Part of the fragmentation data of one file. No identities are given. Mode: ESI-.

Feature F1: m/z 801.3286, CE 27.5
strong (>30%): 373.1810
medium (5-30%): 223.0766 263.0716 264.0789 303.1029 304.1101 374.1842 391.1919
weak (<5%): 251.0714 289.0877

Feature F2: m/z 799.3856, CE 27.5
strong (>30%): 391.1917
medium (5-30%): 223.0766 224.0828 304.1097 347.2018 373.1810 392.1938
weak (<5%): 61.9882 225.0926 303.1021

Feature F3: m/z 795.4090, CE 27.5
strong (>30%): 795.4075
medium (5-30%): 61.9882 375.1945 419.2047 671.2863
weak (<5%): 305.1912 328.0735 657.2656 683.2855 778.5433

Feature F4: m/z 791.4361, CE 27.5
strong (>30%): 209.1188 277.2173
medium (5-30%): 227.1287 387.4782 751.1488

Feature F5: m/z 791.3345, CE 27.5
strong (>30%): 137.0610
medium (5-30%): 119.0504 138.0643
weak (<5%): 223.0610

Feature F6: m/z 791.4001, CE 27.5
strong (>30%): 209.1184 309.2075 791.3971
medium (5-30%): 59.0138 61.9884 96.9604 227.1294 253.0932 291.1973 365.1374

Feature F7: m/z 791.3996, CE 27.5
strong (>30%): 61.9883 209.1184 309.2077 791.4000
medium (5-30%): 59.0138 96.9604 197.1183 227.1290 253.0931 291.1972

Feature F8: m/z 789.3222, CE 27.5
strong (>30%): 96.9602
weak (<5%): 79.9574

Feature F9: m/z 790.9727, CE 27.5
strong (>30%): 59.0139 174.9925 217.0033 374.9933
medium (5-30%): 159.0152 201.0253 317.0037 330.8422 332.9809 572.9578

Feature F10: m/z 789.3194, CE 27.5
strong (>30%): 137.0610
medium (5-30%): 119.0504
weak (<5%): 59.0139 138.0644

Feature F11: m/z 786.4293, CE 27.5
strong (>30%): 61.9884

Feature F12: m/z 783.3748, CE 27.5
strong (>30%): 167.0351 409.2021
medium (5-30%): 96.9600 108.0217 123.0455 135.0454 295.1699 365.2116 391.1921 410.2043

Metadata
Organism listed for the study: Amorpha fruticosa
Instrument: Q Exactive
Study: Reference metabolome of Amorpha fruticosa, several tissues, redundant spectra removed
